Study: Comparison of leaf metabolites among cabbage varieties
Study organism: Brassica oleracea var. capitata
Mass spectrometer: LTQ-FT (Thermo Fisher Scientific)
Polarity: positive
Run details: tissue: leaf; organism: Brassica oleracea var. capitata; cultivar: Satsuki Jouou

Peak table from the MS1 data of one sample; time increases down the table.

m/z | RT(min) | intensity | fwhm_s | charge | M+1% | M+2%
469.339 | 16.98 | 6.7e3 | 19 | - | - | -
354.188 | 17.01 | 2.2e4 | 9 | - | - | -
205.094 | 17.04 | 4.4e4 | 8 | 1 | 16 | -
382.029 | 17.09 | 1.6e4 | 21 | - | - | -
653.145 | 17.12 | 4.8e4 | 12 | 1 | 45 | -
246.119 | 17.12 | 3.1e4 | 10 | - | - | -
670.155 | 17.12 | 2.6e4 | 8 | - | - | -
485.116 | 17.12 | 2.0e4 | 22 | - | - | -
653.183 | 17.12 | 1.9e4 | 7 | - | - | -
1118.245 | 17.14 | 4.7e4 | 12 | 1 | 62 | -
573.201 | 17.14 | 4.6e4 | 10 | - | - | -
223.583 | 17.14 | 9.7e3 | 25 | - | - | -
1101.219 | 17.17 | 4.9e4 | 9 | 1 | 50 | -
555.053 | 17.17 | 2.7e4 | 18 | - | - | -
1057.341 | 17.20 | 4.7e4 | 18 | 1 | 56 | -
544.014 | 17.20 | 3.6e4 | 20 | - | - | -
1265.233 | 17.20 | 3.5e4 | 7 | - | - | -
249.206 | 17.20 | 3.2e4 | 39 | - | - | -
834.182 | 17.20 | 2.1e4 | 7 | - | - | -
834.154 | 17.20 | 1.3e4 | 7 | - | - | -
1057.270 | 17.20 | 8.5e3 | 8 | - | - | -
1034.445 | 17.23 | 2.5e4 | 18 | 2 | 126 | -
1074.368 | 17.23 | 2.3e4 | 14 | - | - | -
914.102 | 17.23 | 2.3e4 | 12 | - | - | -
931.128 | 17.23 | 1.7e4 | 14 | - | - | -
198.185 | 17.23 | 1.6e4 | 24 | - | - | -
1101.735 | 17.23 | 1.5e4 | 35 | - | - | -
1035.446 | 17.26 | 2.5e4 | 14 | - | - | -
689.966 | 17.26 | 1.2e4 | 10 | - | - | -
309.997 | 17.31 | 1.2e4 | 22 | - | - | -
142.097 | 17.31 | 8.6e3 | 33 | - | - | -
1119.652 | 17.35 | 7.8e3 | 22 | - | - | -
199.029 | 17.35 | 7.8e3 | 15 | - | - | -
810.899 | 17.38 | 2.8e4 | 16 | 1 | 40 | -
324.206 | 17.41 | 1.1e4 | 28 | - | - | -
391.284 | 17.45 | 1.2e4 | 53 | - | - | -
818.394 | 17.45 | 7.1e3 | 18 | - | - | -
469.353 | 17.48 | 4.3e4 | 20 | - | - | -
224.185 | 17.48 | 1.9e4 | 27 | - | - | -
266.232 | 17.53 | 4.8e4 | 32 | 1 | 21 | -
549.181 | 17.53 | 2.1e4 | 12 | - | - | -
610.210 | 17.53 | 1.3e4 | 13 | - | - | -
1125.684 | 17.53 | 1.1e4 | 80 | - | - | -
207.159 | 17.53 | 1.0e4 | 55 | - | - | -
382.029 | 17.61 | 1.6e4 | 32 | - | - | -
294.263 | 17.61 | 1.4e4 | 16 | - | - | -
324.207 | 17.61 | 1.2e4 | 23 | - | - | -
223.586 | 17.61 | 7.3e3 | 18 | - | - | -
381.031 | 17.61 | 6.3e3 | 27 | - | - | -
378.018 | 17.64 | 5.5e3 | 40 | - | - | -
399.164 | 17.71 | 4.7e4 | 9 | - | - | -
1124.680 | 17.71 | 3.4e4 | 81 | - | - | -
876.259 | 17.71 | 3.2e4 | 13 | - | - | -
381.035 | 17.71 | 2.5e4 | 70 | - | - | -
319.149 | 17.71 | 1.8e4 | 9 | - | - | -
609.270 | 17.76 | 4.4e4 | 81 | - | - | -
811.875 | 17.76 | 5.4e3 | 53 | - | - | -
609.235 | 17.79 | 6.6e3 | 42 | - | - | -
1102.771 | 17.79 | 5.9e3 | 16 | - | - | -
377.046 | 17.83 | 7.2e3 | 57 | - | - | -
540.946 | 17.86 | 3.6e4 | 56 | - | - | -
470.356 | 17.86 | 2.0e4 | 59 | - | - | -
344.228 | 17.86 | 1.7e4 | 8 | - | - | -
239.212 | 17.86 | 8.2e3 | 39 | - | - | -
640.286 | 17.86 | 6.1e3 | 25 | - | - | -
378.039 | 17.90 | 3.9e4 | 58 | - | - | -
380.039 | 17.90 | 1.1e4 | 40 | - | - | -
610.305 | 17.90 | 8.5e3 | 51 | - | - | -
531.170 | 17.93 | 3.7e4 | 13 | - | - | -
1146.753 | 17.93 | 2.4e4 | 58 | 1 | 67 | -
377.037 | 17.93 | 1.7e4 | 81 | - | - | -
381.035 | 17.98 | 2.3e4 | 11 | - | - | -
641.270 | 17.98 | 1.3e4 | 63 | - | - | -
610.273 | 18.05 | 1.8e4 | 57 | - | - | -
811.376 | 18.08 | 1.7e4 | 81 | - | - | -
1139.651 | 18.08 | 1.5e4 | 52 | - | - | -
811.901 | 18.08 | 8.5e3 | 13 | - | - | -
469.340 | 18.08 | 6.8e3 | 31 | - | - | -
811.401 | 18.12 | 2.3e4 | 36 | - | - | -
818.914 | 18.12 | 1.6e4 | 17 | - | - | -
812.419 | 18.12 | 1.2e4 | 85 | - | - | -
607.264 | 18.12 | 1.0e4 | 10 | - | - | -
726.360 | 18.12 | 8.4e3 | 15 | - | - | -
142.097 | 18.12 | 7.6e3 | 45 | - | - | -
810.954 | 18.12 | 7.1e3 | 53 | - | - | -
235.173 | 18.12 | 6.6e3 | 72 | - | - | -
294.264 | 18.15 | 1.7e4 | 34 | - | - | -
376.042 | 18.19 | 3.5e4 | 102 | - | - | -
380.022 | 18.19 | 1.9e4 | 270 | - | - | -
1140.654 | 18.19 | 1.2e4 | 48 | - | - | -
309.997 | 18.19 | 1.1e4 | 29 | - | - | -
493.116 | 18.19 | 8.9e3 | 26 | - | - | -
612.289 | 18.19 | 8.5e3 | 43 | - | - | -
811.919 | 18.22 | 2.7e4 | 81 | - | - | -
551.351 | 18.22 | 2.3e4 | 25 | - | - | -
610.210 | 18.22 | 1.5e4 | 67 | - | - | -
495.114 | 18.22 | 1.1e4 | 19 | - | - | -
657.264 | 18.22 | 8.1e3 | 15 | - | - | -
611.276 | 18.22 | 6.9e3 | 15 | - | - | -
724.151 | 18.25 | 1.9e4 | 7 | - | - | -
